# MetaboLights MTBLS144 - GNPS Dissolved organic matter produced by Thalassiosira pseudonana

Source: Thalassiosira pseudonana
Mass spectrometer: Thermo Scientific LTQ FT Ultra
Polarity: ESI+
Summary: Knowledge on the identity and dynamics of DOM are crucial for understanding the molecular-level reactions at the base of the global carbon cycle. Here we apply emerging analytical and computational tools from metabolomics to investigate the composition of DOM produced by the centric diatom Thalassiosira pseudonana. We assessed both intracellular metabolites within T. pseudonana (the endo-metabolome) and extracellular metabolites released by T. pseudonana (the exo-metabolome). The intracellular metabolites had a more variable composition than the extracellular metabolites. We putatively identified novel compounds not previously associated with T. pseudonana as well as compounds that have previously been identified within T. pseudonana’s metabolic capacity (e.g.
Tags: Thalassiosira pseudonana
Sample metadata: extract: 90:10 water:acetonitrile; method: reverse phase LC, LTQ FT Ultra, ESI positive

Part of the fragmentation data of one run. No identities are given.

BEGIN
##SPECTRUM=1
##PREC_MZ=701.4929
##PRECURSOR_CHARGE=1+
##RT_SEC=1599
[401.1956,5] [431.3916,5] [457.3327,11] [474.3648,10] [475.2968,10]
[493.4908,8] [532.2751,8] [558.3369,6] [574.2731,14] [590.9327,9]
[591.4688,25] [592.4222,7] [602.3342,7] [617.3096,7] [638.4081,6]
[639.5303,12] [640.4251,10] [641.3715,6] [655.6260,5] [656.5760,9]
[657.4783,46] [658.4502,23] [659.5092,10] [665.4350,49] [666.4338,21]
[682.3575,9] [683.4521,100] [684.3516,10]
END

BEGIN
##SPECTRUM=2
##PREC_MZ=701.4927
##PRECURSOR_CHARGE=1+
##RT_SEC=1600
[419.1795,6] [431.1918,6] [457.3620,22] [458.4055,6] [474.2589,6]
[475.2693,11] [501.4193,5] [532.2886,6] [558.4344,9] [564.8265,8]
[573.4263,7] [574.3726,17] [575.4852,6] [591.3624,20] [592.2631,11]
[632.7557,9] [639.5330,14] [640.4831,7] [654.9488,10] [655.5555,10]
[656.3942,7] [657.4183,52] [658.4472,19] [659.5667,10] [665.3842,59]
[666.4680,30] [683.4094,100] [684.4794,29]
END

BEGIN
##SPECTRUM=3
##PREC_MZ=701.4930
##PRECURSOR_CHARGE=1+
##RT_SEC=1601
[431.3963,5] [457.1862,17] [458.3701,5] [474.4135,6] [475.3551,11]
[476.2282,6] [493.3161,6] [532.3357,8] [541.2737,7] [564.6844,7]
[573.3046,6] [574.3774,18] [575.2892,6] [591.4426,17] [592.4868,6]
[617.2269,8] [632.4024,5] [639.4611,13] [640.4246,8] [655.1824,6]
[656.4358,7] [657.3676,34] [658.3694,20] [659.5045,9] [665.4095,56]
[666.3911,20] [683.4326,100] [684.6064,11]
END

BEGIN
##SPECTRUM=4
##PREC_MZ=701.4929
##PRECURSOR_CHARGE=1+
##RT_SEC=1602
[348.2089,6] [419.2496,6] [431.2536,6] [439.0548,5] [457.3780,10]
[458.2485,6] [474.4243,12] [475.3148,13] [518.3280,7] [541.3873,6]
[573.4599,7] [574.3728,10] [591.4824,17] [617.5554,7] [632.0761,5]
[639.4941,11] [640.4674,6] [642.4513,5] [647.3016,5] [655.5577,5]
[656.3789,12] [657.4075,47] [658.4402,19] [659.4436,8] [665.3752,52]
[666.5129,19] [683.3887,100] [684.4394,23]
END

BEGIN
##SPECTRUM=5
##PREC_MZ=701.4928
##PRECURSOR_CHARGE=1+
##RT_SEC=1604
[348.2416,7] [431.3625,9] [457.2271,20] [474.3201,9] [475.3637,8]
[501.4622,7] [557.5471,7] [564.5545,6] [573.3471,12] [574.4615,11]
[575.3857,8] [591.3804,34] [592.6311,7] [602.3854,6] [617.4018,8]
[632.5923,9] [639.4734,13] [640.4526,9] [655.4723,10] [656.4025,13]
[657.4456,48] [658.4882,17] [659.4622,8] [665.3985,62] [666.3681,26]
[681.3721,7] [683.4376,100] [684.3021,13]
END

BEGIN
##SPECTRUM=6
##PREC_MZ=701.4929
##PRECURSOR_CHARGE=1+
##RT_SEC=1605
[334.1129,6] [419.4260,5] [431.3055,5] [457.2940,19] [474.4192,6]
[475.4656,10] [476.3135,9] [518.3696,7] [541.3446,6] [559.2380,8]
[564.6162,7] [573.5007,7] [574.3554,17] [591.3765,31] [592.6633,5]
[600.2103,6] [617.5156,8] [639.2817,10] [655.7803,13] [656.4843,9]
[657.4399,59] [658.3969,17] [659.4906,10] [665.3033,46] [666.4982,21]
[667.4988,12] [683.4168,100] [684.3779,20]
END

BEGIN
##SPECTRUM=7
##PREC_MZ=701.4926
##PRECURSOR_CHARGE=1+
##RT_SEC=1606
[376.2825,7] [391.2165,6] [429.7577,7] [431.2717,9] [433.2996,11]
[457.4622,18] [474.2126,7] [475.4608,6] [541.3775,11] [573.3986,13]
[574.4433,16] [585.4047,9] [591.5304,33] [592.4130,9] [617.4817,9]
[632.3980,13] [639.5386,12] [640.6154,9] [655.3331,12] [656.5591,16]
[657.4739,54] [658.4205,24] [665.3323,71] [666.3361,18] [667.2092,9]
[682.8835,15] [683.4556,100] [684.4096,14]
END

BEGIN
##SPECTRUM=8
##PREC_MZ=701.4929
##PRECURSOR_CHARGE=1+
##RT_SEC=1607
[377.2120,6] [431.3140,5] [457.2484,12] [458.3363,9] [474.4254,10]
[475.3025,6] [476.2029,5] [493.3130,5] [501.2941,6] [540.1829,7]
[564.8533,5] [573.3204,8] [574.3695,15] [591.5057,22] [592.5457,8]
[602.3070,6] [617.5031,7] [639.4476,15] [640.4938,6] [656.4655,8]
[657.4617,44] [658.4348,18] [659.3641,11] [665.3320,59] [666.4595,24]
[681.3945,7] [683.4355,100] [684.4222,18]
END

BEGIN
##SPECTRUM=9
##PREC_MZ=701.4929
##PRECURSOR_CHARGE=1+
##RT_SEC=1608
[365.3814,6] [419.2672,10] [431.4554,5] [434.2312,7] [457.2889,22]
[474.3128,14] [475.1498,14] [493.4576,6] [518.3411,5] [547.2702,5]
[573.3875,11] [574.3125,7] [591.4560,20] [600.2967,5] [617.3578,7]
[639.4869,15] [640.3577,12] [641.5228,6] [655.6218,6] [656.3029,6]
[657.5645,58] [658.4138,21] [659.5974,7] [665.3712,61] [666.4149,26]
[681.6191,5] [683.5066,100] [684.4954,18]
END

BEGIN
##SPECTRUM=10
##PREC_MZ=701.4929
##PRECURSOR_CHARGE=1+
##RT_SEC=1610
[365.3778,6] [419.1901,6] [431.1623,6] [457.2332,13] [474.3279,11]
[475.4230,14] [493.3286,6] [501.2607,8] [518.3768,9] [541.4459,6]
[573.4145,11] [574.3099,13] [575.4612,6] [591.3723,21] [592.2852,6]
[617.2501,8] [639.4979,13] [640.3246,12] [655.4034,11] [656.3771,9]
[657.4942,45] [658.4072,15] [659.4410,10] [665.4417,55] [666.5047,19]
[681.3878,6] [683.4227,100] [684.3320,15]
END

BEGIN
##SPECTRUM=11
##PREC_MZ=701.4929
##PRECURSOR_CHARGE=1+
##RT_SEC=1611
[431.3788,6] [457.3900,15] [474.4363,8] [475.3590,19] [493.2061,6]
[540.2145,7] [541.0979,6] [573.4184,12] [574.3997,17] [575.5684,7]
[591.3789,41] [600.3148,5] [601.4072,6] [632.9694,5] [639.5126,9]
[640.4144,10] [641.4420,7] [654.7684,7] [655.5131,12] [656.3734,13]
[657.4608,53] [658.4073,16] [659.3908,7] [665.4095,54] [666.4068,19]
[683.3907,100] [684.2673,18] [684.9227,5]
END

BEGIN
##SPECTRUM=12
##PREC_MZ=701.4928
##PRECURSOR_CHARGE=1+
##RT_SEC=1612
[420.2151,5] [431.3727,6] [457.2315,18] [474.3549,9] [475.3608,10]
[493.0612,5] [501.3106,5] [518.5118,5] [541.3204,7] [558.3519,6]
[573.4500,8] [574.3542,15] [575.2595,5] [584.1923,4] [591.4528,24]
[592.4915,10] [639.5067,12] [640.4311,8] [655.3234,11] [656.4396,10]
[657.3831,59] [658.5097,15] [659.2791,8] [665.4319,51] [666.4610,29]
[672.3922,4] [683.4027,100] [684.3790,15]
END

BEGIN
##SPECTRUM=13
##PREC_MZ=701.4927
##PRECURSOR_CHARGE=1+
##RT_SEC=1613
[334.3229,5] [348.2080,7] [419.3568,6] [457.2867,18] [474.3814,5]
[475.2035,14] [501.2827,5] [532.3956,7] [557.3243,5] [558.2634,8]
[573.4243,7] [574.4305,17] [591.3066,23] [592.4352,11] [602.0045,5]
[617.4005,6] [632.2212,6] [639.3934,15] [640.4969,9] [641.2819,5]
[655.4496,19] [656.4099,7] [657.5099,65] [658.4401,18] [665.3962,67]
[666.4378,24] [683.4514,100] [684.4835,16]
END

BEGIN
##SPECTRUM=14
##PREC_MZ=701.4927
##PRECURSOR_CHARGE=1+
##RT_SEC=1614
[391.2281,5] [457.3103,16] [474.3200,13] [475.2552,16] [493.3734,6]
[518.4473,7] [532.3992,7] [574.3964,17] [575.2798,7] [591.3062,23]
[592.3227,7] [602.3180,5] [617.3120,8] [618.5477,5] [639.5591,6]
[640.4700,9] [641.5330,5] [654.8675,6] [655.4282,7] [656.4096,14]
[657.4621,47] [658.5427,26] [659.5098,8] [665.4360,51] [666.3646,16]
[683.4500,100] [684.4692,16] [699.9874,6]
END

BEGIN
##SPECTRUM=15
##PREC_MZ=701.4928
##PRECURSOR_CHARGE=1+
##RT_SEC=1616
[431.4419,6] [457.3033,28] [458.3026,6] [475.2775,6] [476.2850,7]
[489.3654,6] [532.3017,7] [540.4493,7] [556.4773,6] [574.3211,16]
[584.4578,6] [591.3586,29] [592.2334,11] [617.3882,9] [632.6461,10]
[634.3108,11] [639.4404,13] [641.3389,10] [654.9890,9] [656.3794,10]
[657.4028,44] [658.5778,18] [659.3873,9] [665.4357,58] [666.5110,26]
[683.4041,100] [683.9446,10] [684.5016,20]
END

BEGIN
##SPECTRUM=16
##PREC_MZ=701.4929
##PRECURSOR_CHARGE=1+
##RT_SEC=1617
[348.1343,5] [401.2085,6] [457.2378,15] [458.3487,11] [474.3461,10]
[475.2225,13] [518.4050,7] [541.3958,11] [557.4116,8] [573.5175,9]
[574.4274,16] [591.3527,23] [592.4349,6] [617.3531,6] [632.7137,5]
[633.7542,5] [639.4036,19] [641.3961,7] [656.3817,13] [657.4236,56]
[658.4567,20] [659.4272,5] [665.3675,39] [666.5469,22] [681.5118,7]
[682.4653,6] [683.4840,100] [684.3832,18]
END

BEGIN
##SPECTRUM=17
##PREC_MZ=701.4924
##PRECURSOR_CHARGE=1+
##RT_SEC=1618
[419.2902,7] [431.3586,10] [447.2360,6] [457.3016,28] [458.2545,7]
[474.3575,9] [475.2707,8] [493.5153,9] [518.1740,6] [541.1643,13]
[564.7118,6] [573.4189,8] [574.3632,14] [591.3544,26] [592.3904,11]
[617.3700,8] [632.4478,7] [639.4110,15] [640.4133,8] [655.3124,13]
[656.3731,9] [657.4573,47] [658.4512,17] [659.4794,6] [665.4475,68]
[666.4060,29] [683.4235,100] [684.4810,14]
END

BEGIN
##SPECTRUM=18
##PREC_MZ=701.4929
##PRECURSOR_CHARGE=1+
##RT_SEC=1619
[419.3332,7] [431.4254,9] [457.3067,15] [458.3053,7] [474.3348,13]
[475.2518,18] [493.3061,7] [501.3579,7] [518.2612,6] [532.3218,9]
[540.4656,7] [546.4334,7] [573.5009,7] [574.3760,22] [591.4632,24]
[600.4079,8] [617.5748,8] [639.3835,12] [641.4747,6] [655.1714,7]
[656.4724,12] [657.4592,56] [658.5226,17] [659.3548,6] [665.4494,50]
[666.3995,32] [683.4245,100] [684.4005,23]
END

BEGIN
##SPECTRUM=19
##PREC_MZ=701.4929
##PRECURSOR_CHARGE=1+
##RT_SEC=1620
[419.2890,9] [431.3403,6] [439.3375,6] [457.3321,24] [474.3232,6]
[475.3538,8] [501.3819,7] [518.2923,11] [532.3508,9] [558.3682,5]
[574.3718,12] [591.4594,33] [592.3901,6] [601.2115,6] [617.4594,7]
[632.6902,7] [639.4136,11] [640.2681,8] [654.4229,9] [655.3679,15]
[656.4484,7] [657.3963,56] [658.3726,26] [665.3644,58] [666.4434,22]
[681.5280,6] [683.4304,100] [684.3378,23]
END

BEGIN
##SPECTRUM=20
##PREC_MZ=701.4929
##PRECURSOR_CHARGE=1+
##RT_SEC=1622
[420.3607,3] [431.2705,3] [457.3172,10] [474.2992,6] [475.3565,8]
[501.2941,3] [518.2881,3] [540.4060,3] [541.3740,5] [573.2127,7]
[574.3709,7] [591.3912,16] [592.4486,6] [632.5194,4] [633.5995,4]
[639.4441,7] [640.6444,4] [641.3197,4] [654.7632,3] [655.6246,6]
[656.4905,7] [657.4799,40] [658.4148,9] [665.3513,31] [666.4069,9]
[683.4180,51] [684.4661,11] [701.4905,100]
END

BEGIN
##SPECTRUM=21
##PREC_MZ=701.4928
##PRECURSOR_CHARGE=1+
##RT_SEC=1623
[419.3604,7] [457.3186,14] [474.3036,8] [475.2311,8] [493.2965,6]
[532.3786,8] [557.4666,6] [573.5211,8] [574.3485,7] [575.2903,6]
[591.4138,18] [592.3354,8] [599.4330,5] [617.4589,9] [618.3546,6]
[632.6277,8] [639.3533,8] [640.4438,8] [655.0228,6] [656.3826,8]
[656.8953,5] [657.4147,50] [658.4388,22] [659.4963,10] [665.3993,49]
[666.5302,16] [683.4891,100] [684.4518,12]
END

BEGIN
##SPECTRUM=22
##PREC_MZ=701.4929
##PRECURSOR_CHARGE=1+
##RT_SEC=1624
[348.2195,7] [365.3786,5] [419.3312,10] [431.4060,5] [433.3593,5]
[457.2597,20] [474.2126,14] [475.3068,14] [541.3958,7] [542.3963,5]
[560.4323,5] [574.4233,18] [591.3896,29] [592.3207,7] [617.4348,9]
[632.5820,5] [639.3782,6] [640.5738,8] [641.4041,6] [655.2371,21]
[656.5505,8] [657.4388,51] [658.4769,26] [659.3796,6] [665.2750,58]
[666.4620,25] [683.4525,100] [684.3815,21]
END

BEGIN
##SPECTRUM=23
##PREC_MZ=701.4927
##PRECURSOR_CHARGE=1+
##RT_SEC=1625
[419.2415,8] [457.2852,18] [474.2788,13] [475.1438,9] [476.1709,8]
[518.1644,9] [532.4985,6] [541.3642,6] [558.2085,6] [574.3928,10]
[591.3861,22] [592.4692,7] [617.1154,8] [618.2875,8] [632.5287,7]
[639.1912,8] [640.4709,16] [641.3898,6] [655.4829,9] [656.3621,12]
[657.4067,40] [658.4171,25] [659.5440,9] [665.4741,50] [666.4771,16]
[667.4656,6] [683.4155,100] [684.3684,21]
END

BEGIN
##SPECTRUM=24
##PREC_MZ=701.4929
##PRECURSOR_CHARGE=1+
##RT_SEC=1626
[291.9854,6] [348.2646,6] [419.2265,6] [457.3196,16] [458.2114,8]
[474.2570,8] [475.1934,8] [501.2822,7] [541.3029,6] [558.3293,7]
[564.5761,6] [573.2675,11] [574.3638,15] [584.4169,6] [591.4252,19]
[600.3819,7] [639.4141,16] [640.6168,6] [641.2632,6] [655.0857,5]
[655.6782,9] [656.4814,16] [657.4520,52] [658.4377,10] [665.3961,45]
[666.4406,12] [683.3948,100] [684.5342,17]
END

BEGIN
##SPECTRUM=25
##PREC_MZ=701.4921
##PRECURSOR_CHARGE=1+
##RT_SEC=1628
[348.1697,7] [447.3932,9] [457.3283,22] [458.2412,8] [475.3601,14]
[493.3662,10] [501.3311,9] [541.5358,7] [564.8196,8] [573.3751,9]
[574.2980,9] [591.3144,30] [592.4477,15] [600.5435,8] [631.7029,7]
[632.4479,11] [639.4926,16] [654.4358,7] [655.3870,8] [656.2587,7]
[657.4990,56] [658.4909,14] [659.4283,8] [665.3317,72] [666.4725,30]
[681.4446,10] [683.4594,100] [684.5460,9]
END

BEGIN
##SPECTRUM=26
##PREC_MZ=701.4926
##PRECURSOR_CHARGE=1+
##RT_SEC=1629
[334.2887,6] [420.3247,6] [431.4649,9] [457.3220,13] [458.4451,6]
[475.3799,10] [496.8207,8] [532.4696,9] [541.4938,7] [564.5871,11]
[573.4882,8] [574.2393,31] [591.3917,27] [592.5892,17] [617.0298,7]
[632.2382,13] [633.1218,9] [639.4719,11] [640.3214,10] [655.4705,11]
[656.3972,14] [657.5200,37] [658.4299,16] [665.3502,48] [666.4928,19]
[681.3370,7] [683.4821,100] [684.4227,15]
END

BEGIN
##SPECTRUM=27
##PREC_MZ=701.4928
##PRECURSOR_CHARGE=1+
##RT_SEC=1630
[348.4184,5] [419.0279,10] [433.1935,6] [457.3923,10] [474.2709,10]
[475.2010,12] [501.2696,8] [518.3843,9] [540.3243,6] [541.2320,6]
[558.4631,5] [573.4854,5] [574.5092,8] [591.3783,16] [592.5087,5]
[617.3983,10] [632.3635,9] [639.4600,9] [655.4605,12] [656.3430,5]
[657.4407,41] [658.3364,18] [659.6205,6] [665.3491,43] [666.4389,22]
[681.4686,5] [683.4269,100] [684.3495,18]
END

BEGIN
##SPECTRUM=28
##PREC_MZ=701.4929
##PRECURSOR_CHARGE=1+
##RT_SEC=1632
[390.2265,5] [419.3909,7] [457.2515,14] [474.3110,10] [501.2367,8]
[518.4666,7] [532.1810,8] [558.3826,6] [565.1060,5] [573.3625,8]
[574.3541,10] [585.3875,5] [591.4429,20] [592.4880,11] [593.5166,6]
[632.4739,9] [633.3998,8] [639.5595,20] [640.4742,5] [642.4111,5]
[655.6512,6] [656.2780,11] [657.4619,48] [658.5699,14] [665.3257,52]
[666.4459,12] [683.4333,100] [684.4362,16]
END

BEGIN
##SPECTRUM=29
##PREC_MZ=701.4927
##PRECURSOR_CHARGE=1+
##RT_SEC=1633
[348.2024,9] [457.3396,16] [458.2561,7] [474.3849,17] [475.2272,15]
[518.3984,8] [540.1953,8] [541.3099,9] [544.2557,8] [558.2698,8]
[573.5305,9] [574.3668,16] [575.1160,9] [591.4089,30] [592.4234,15]
[639.4099,24] [640.3754,12] [641.3867,13] [654.7091,15] [655.3928,10]
[656.3550,11] [657.3876,84] [658.3905,14] [659.2404,10] [665.3558,55]
[666.4539,18] [683.4427,100] [684.4280,19]
END

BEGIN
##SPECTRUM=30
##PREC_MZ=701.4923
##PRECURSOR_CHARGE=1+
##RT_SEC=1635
[457.2967,23] [458.4417,10] [475.3551,8] [492.3313,12] [518.3631,10]
[529.3369,7] [541.3200,11] [544.3163,8] [558.2804,11] [559.4318,7]
[573.4915,10] [574.3715,11] [591.3338,27] [592.5070,9] [602.3458,6]
[617.4133,11] [632.8786,13] [639.3660,17] [641.3014,7] [654.7302,9]
[655.5172,9] [656.3228,15] [657.4794,46] [658.3556,28] [665.4768,55]
[666.4842,22] [683.4783,100] [684.4311,31]
END

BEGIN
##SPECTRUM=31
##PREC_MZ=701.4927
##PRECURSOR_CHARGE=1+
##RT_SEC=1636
[457.2560,22] [474.2377,10] [475.2612,6] [476.3805,6] [501.2579,6]
[532.2888,8] [542.4386,6] [564.6385,7] [573.5848,5] [574.3264,15]
[585.4958,6] [591.3552,22] [592.3806,9] [602.4328,6] [632.3892,7]
[639.6025,18] [640.6054,6] [641.7684,7] [655.3002,16] [656.3942,10]
[657.4254,53] [658.4366,20] [659.1944,6] [660.4356,7] [665.3866,43]
[666.4047,28] [683.4778,100] [684.2676,23]
END

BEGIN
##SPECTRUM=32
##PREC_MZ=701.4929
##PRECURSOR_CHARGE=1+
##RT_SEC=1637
[365.3484,7] [457.2390,13] [474.2685,9] [475.3098,9] [493.4601,11]
[501.4058,8] [532.4867,11] [558.4207,7] [564.7836,7] [573.5168,7]
[574.3976,17] [575.3635,7] [590.9854,7] [591.5697,20] [592.5074,7]
[617.3315,7] [632.3616,10] [639.3958,11] [640.5166,9] [655.1768,9]
[656.5529,10] [657.4800,57] [658.4844,14] [659.3322,17] [665.4354,62]
[666.4239,21] [683.4244,100] [684.4358,16]
END

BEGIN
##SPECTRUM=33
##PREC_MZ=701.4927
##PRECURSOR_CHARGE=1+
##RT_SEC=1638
[431.4320,6] [445.2631,6] [457.3435,19] [474.3536,10] [475.3543,12]
[476.3002,8] [497.0705,7] [518.4083,7] [546.3939,9] [558.1724,6]
[564.3571,9] [573.5073,6] [574.3585,11] [575.4811,10] [591.3660,24]
[592.4329,12] [617.3051,7] [631.8769,6] [633.3417,8] [639.5781,9]
[640.5184,8] [656.3077,8] [657.4378,45] [658.5051,25] [665.4198,54]
[666.4920,27] [683.4260,100] [684.3659,14]
END

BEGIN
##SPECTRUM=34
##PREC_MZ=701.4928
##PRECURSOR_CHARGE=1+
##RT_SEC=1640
[334.1815,7] [431.3041,9] [445.2379,9] [457.3212,24] [458.1008,10]
[474.3485,13] [475.3725,11] [503.2668,8] [518.4366,7] [541.4739,9]
[573.3525,8] [574.4042,12] [575.3355,7] [591.4003,31] [592.4383,9]
[617.4829,7] [632.2194,10] [639.4978,21] [655.5810,21] [656.4850,13]
[657.4277,72] [658.4016,23] [659.4667,10] [665.3265,52] [666.3510,22]
[667.3704,9] [683.3765,100] [684.4578,23]
END

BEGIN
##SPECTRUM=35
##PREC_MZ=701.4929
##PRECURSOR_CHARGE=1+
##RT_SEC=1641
[457.2524,18] [458.4130,6] [474.3269,8] [475.2176,9] [501.3591,10]
[541.5135,6] [564.8737,18] [573.4229,12] [574.2938,19] [575.5402,6]
[591.2474,25] [592.3068,16] [600.3701,8] [617.4188,9] [631.6606,5]
[632.7902,7] [639.3976,15] [640.4397,8] [655.5558,13] [656.4635,6]
[657.4837,48] [658.4365,15] [659.3779,13] [664.7028,7] [665.4861,49]
[666.3337,25] [683.4266,100] [684.3643,13]
END

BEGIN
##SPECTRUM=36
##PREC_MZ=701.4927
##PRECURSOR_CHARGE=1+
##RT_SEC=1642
[365.2772,8] [391.2561,9] [419.3057,9] [431.2836,7] [457.3427,24]
[458.4294,7] [474.3164,8] [475.3929,15] [532.0881,9] [574.3853,18]
[584.1619,7] [591.3433,35] [592.5147,9] [600.4741,8] [617.4442,13]
[632.4921,11] [633.9418,7] [639.5842,24] [640.3998,7] [641.4310,10]
[655.2227,21] [656.2126,10] [657.5186,57] [658.5855,16] [665.4612,71]
[666.4761,19] [683.4769,100] [684.4620,22]
END

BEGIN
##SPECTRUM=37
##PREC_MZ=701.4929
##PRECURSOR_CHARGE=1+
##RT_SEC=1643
[334.3592,7] [419.3046,8] [431.3029,12] [457.3807,13] [476.2523,8]
[501.3839,6] [540.3708,6] [541.6509,6] [542.4454,5] [558.3653,7]
[564.7854,9] [573.2142,8] [574.3511,11] [585.4113,6] [591.4338,25]
[592.4916,10] [600.3585,8] [639.4864,12] [640.1677,9] [641.3676,6]
[642.4486,7] [655.0842,6] [657.3292,30] [658.4106,15] [665.4827,48]
[666.5667,16] [683.3966,100] [684.4381,16]
END

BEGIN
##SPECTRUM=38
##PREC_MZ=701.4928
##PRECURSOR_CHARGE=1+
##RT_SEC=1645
[365.3666,10] [419.4166,10] [457.3214,11] [475.3521,10] [493.2705,7]
[529.4202,8] [532.2720,11] [540.4079,7] [558.2766,11] [564.6890,11]
[565.7463,7] [574.4769,16] [591.4704,25] [592.5594,8] [617.4150,14]
[632.6680,12] [639.3811,17] [640.3419,9] [654.8316,11] [656.5563,8]
[657.4374,58] [658.4719,18] [659.4216,11] [665.4257,45] [666.4869,24]
[672.4204,7] [683.4056,100] [684.3852,20]
END

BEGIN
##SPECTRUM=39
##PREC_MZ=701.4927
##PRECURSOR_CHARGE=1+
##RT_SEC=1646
[419.1886,9] [431.4089,12] [457.1074,13] [474.1462,10] [475.1378,10]
[497.0308,6] [501.4189,6] [518.2648,9] [532.3201,6] [540.4108,6]
[541.2982,10] [564.6344,8] [574.2682,7] [591.3970,28] [602.5090,6]
[631.7154,8] [632.9896,6] [639.5451,9] [640.3818,8] [656.3661,9]
[657.4725,43] [658.3947,21] [659.4744,8] [665.3372,37] [666.4759,20]
[681.3738,6] [683.4313,100] [684.4341,17]
END

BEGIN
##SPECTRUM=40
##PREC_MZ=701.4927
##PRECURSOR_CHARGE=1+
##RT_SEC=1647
[321.2249,6] [429.1802,8] [431.4764,6] [457.1722,14] [474.3135,12]
[541.2692,6] [559.0782,6] [573.3175,5] [574.3409,17] [585.2573,11]
[591.3931,18] [592.3015,9] [603.5339,8] [631.5435,6] [632.6270,7]
[639.6171,15] [640.5278,7] [641.2459,7] [647.6746,7] [654.8913,9]
[655.4759,12] [657.3387,39] [658.4921,19] [659.3917,8] [665.4659,47]
[666.3939,26] [683.3853,100] [684.4150,12]
END

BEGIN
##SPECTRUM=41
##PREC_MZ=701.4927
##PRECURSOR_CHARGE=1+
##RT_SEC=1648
[457.3296,20] [458.3213,12] [475.3972,9] [518.1028,9] [532.1024,8]
[540.3977,8] [558.4777,8] [564.9456,10] [573.3499,15] [574.3896,19]
[575.4620,9] [591.4724,25] [592.4635,13] [617.5193,8] [632.7262,15]
[639.3660,16] [640.3245,13] [654.6447,14] [655.5883,13] [656.5737,13]
[657.4235,55] [658.4937,29] [659.3714,8] [665.4493,56] [666.3643,33]
[682.7510,7] [683.4189,100] [684.5403,16]
END

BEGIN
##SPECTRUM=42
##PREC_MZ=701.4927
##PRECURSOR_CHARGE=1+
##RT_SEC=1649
[348.3279,7] [431.5223,8] [457.4433,12] [474.2778,8] [475.3457,13]
[518.3061,11] [533.2359,9] [541.3698,11] [558.3903,8] [573.3189,10]
[574.5363,27] [591.4261,26] [617.4494,10] [632.7406,10] [639.4897,14]
[640.6663,7] [643.3405,8] [654.5630,16] [655.2274,19] [656.5390,14]
[657.2939,52] [658.5807,24] [659.5088,13] [665.4140,72] [666.3372,24]
[682.5400,8] [683.4067,100] [684.5223,25]
END

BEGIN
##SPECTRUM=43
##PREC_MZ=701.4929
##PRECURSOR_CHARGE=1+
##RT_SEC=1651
[431.2693,11] [457.4094,7] [458.2771,13] [474.2953,10] [475.4945,8]
[493.2154,7] [532.4532,10] [541.2997,8] [546.2830,8] [564.5542,10]
[573.4232,10] [574.3887,9] [591.3676,33] [617.3951,6] [632.9645,12]
[639.3803,11] [640.4900,7] [654.7130,8] [655.3676,12] [656.1599,12]
[656.7632,11] [657.4512,39] [658.3475,19] [659.3734,9] [665.3019,56]
[666.4219,19] [683.4715,100] [684.3978,21]
END

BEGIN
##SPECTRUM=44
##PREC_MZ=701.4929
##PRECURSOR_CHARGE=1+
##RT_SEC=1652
[365.3331,7] [401.0601,10] [457.2279,11] [474.3128,9] [475.3972,7]
[493.4490,11] [518.3267,7] [532.3350,6] [558.2952,6] [564.6647,12]
[573.5527,13] [574.5892,21] [575.4166,10] [591.2688,24] [592.4414,9]
[617.3327,7] [632.7032,15] [640.0395,6] [640.6501,7] [641.4006,11]
[653.9957,7] [655.6015,13] [657.4484,56] [658.3747,14] [665.3829,53]
[666.3699,30] [683.3946,100] [684.4356,19]
END

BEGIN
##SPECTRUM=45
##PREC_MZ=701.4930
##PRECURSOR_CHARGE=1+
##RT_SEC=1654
[348.2085,7] [419.2763,7] [457.3695,17] [458.2878,7] [474.2713,16]
[475.3130,8] [501.4581,9] [541.3972,14] [572.5334,8] [573.6373,9]
[574.3639,11] [575.0605,8] [591.4294,34] [617.4703,8] [632.9062,11]
[639.4691,19] [640.4763,12] [654.4163,11] [656.2989,8] [657.5257,57]
[658.4086,42] [665.3859,67] [666.4495,34] [667.3175,14] [681.3823,9]
[682.8492,7] [683.4290,100] [684.5042,19]
END

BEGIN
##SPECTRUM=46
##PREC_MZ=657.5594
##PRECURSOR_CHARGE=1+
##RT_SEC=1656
[186.2024,100] [362.9094,2] [436.7280,2] [444.3271,3] [444.9627,3]
[463.2782,3] [503.4994,2] [513.3617,2] [519.9273,4] [520.8203,15]
[521.7175,5] [587.8203,4] [588.8193,11] [589.7563,6] [598.5602,4]
[610.3974,7] [611.3333,5] [618.9910,4]
END

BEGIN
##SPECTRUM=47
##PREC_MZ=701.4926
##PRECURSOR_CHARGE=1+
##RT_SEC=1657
[348.3546,7] [419.1119,10] [431.2284,10] [457.2843,18] [474.2218,14]
[475.3006,10] [532.5109,8] [574.4009,12] [575.3298,7] [585.2815,8]
[591.4759,34] [592.2421,8] [602.2629,7] [617.4011,12] [632.9726,9]
[639.4715,10] [640.4667,14] [654.5976,12] [655.4631,8] [656.2983,16]
[657.4391,49] [658.4447,17] [659.3498,9] [665.4071,61] [666.3190,12]
[667.3514,11] [683.3604,100] [684.4702,8]
END

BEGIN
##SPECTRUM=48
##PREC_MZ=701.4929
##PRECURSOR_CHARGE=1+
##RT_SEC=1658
[431.2738,6] [457.3416,16] [458.1351,7] [474.3735,8] [475.2782,12]
[518.3979,6] [564.5338,6] [565.3138,6] [572.4854,6] [573.4629,6]
[574.3143,7] [575.4359,5] [591.3461,16] [592.4865,7] [600.4204,5]
[631.4897,5] [632.7922,5] [639.5932,12] [655.3465,11] [657.5178,28]
[658.4390,14] [659.5330,8] [664.0393,10] [665.2979,33] [666.4240,21]
[682.3719,5] [683.4125,100] [684.3813,8]
END

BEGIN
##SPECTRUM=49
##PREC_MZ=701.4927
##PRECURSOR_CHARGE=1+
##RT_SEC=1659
[419.3158,10] [420.2867,7] [431.1848,8] [457.1500,12] [475.2367,14]
[493.2508,7] [501.3507,6] [518.4794,6] [532.3277,6] [541.4424,9]
[556.3423,6] [564.6585,9] [573.3375,6] [574.3572,15] [586.0515,6]
[591.3912,35] [592.4663,18] [631.6437,6] [639.3638,13] [640.1956,8]
[655.3214,9] [656.5394,13] [657.3985,60] [658.3931,14] [665.3943,47]
[666.3715,32] [683.4236,100] [684.2974,14]
END

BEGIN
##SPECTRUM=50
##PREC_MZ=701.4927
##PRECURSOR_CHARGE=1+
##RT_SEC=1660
[348.3896,6] [431.4590,6] [457.4641,19] [474.2473,9] [475.2866,6]
[501.3467,6] [518.2602,6] [532.0275,6] [563.6786,6] [564.8631,7]
[574.4300,12] [591.4781,26] [592.5781,9] [600.4081,7] [632.6105,7]
[639.4144,9] [641.5752,6] [654.5345,9] [655.3803,7] [656.5593,11]
[657.4545,44] [658.4089,21] [659.4497,14] [665.4713,41] [666.3243,15]
[667.2817,7] [683.4091,100] [684.5648,20]
END

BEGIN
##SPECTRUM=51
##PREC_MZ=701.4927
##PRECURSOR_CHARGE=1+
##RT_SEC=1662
[348.3846,8] [365.2879,14] [419.2664,7] [431.4817,10] [457.2192,20]
[474.3607,8] [475.4928,10] [501.3983,7] [518.2659,6] [547.3514,8]
[558.2310,10] [564.7844,10] [574.4586,9] [591.3990,20] [631.6245,7]
[633.0079,9] [639.6747,9] [640.5235,7] [641.3461,7] [655.5302,11]
[656.7695,8] [657.4419,46] [658.4585,27] [665.3766,53] [666.4208,11]
[681.4272,7] [683.4474,100] [684.5441,14]
END
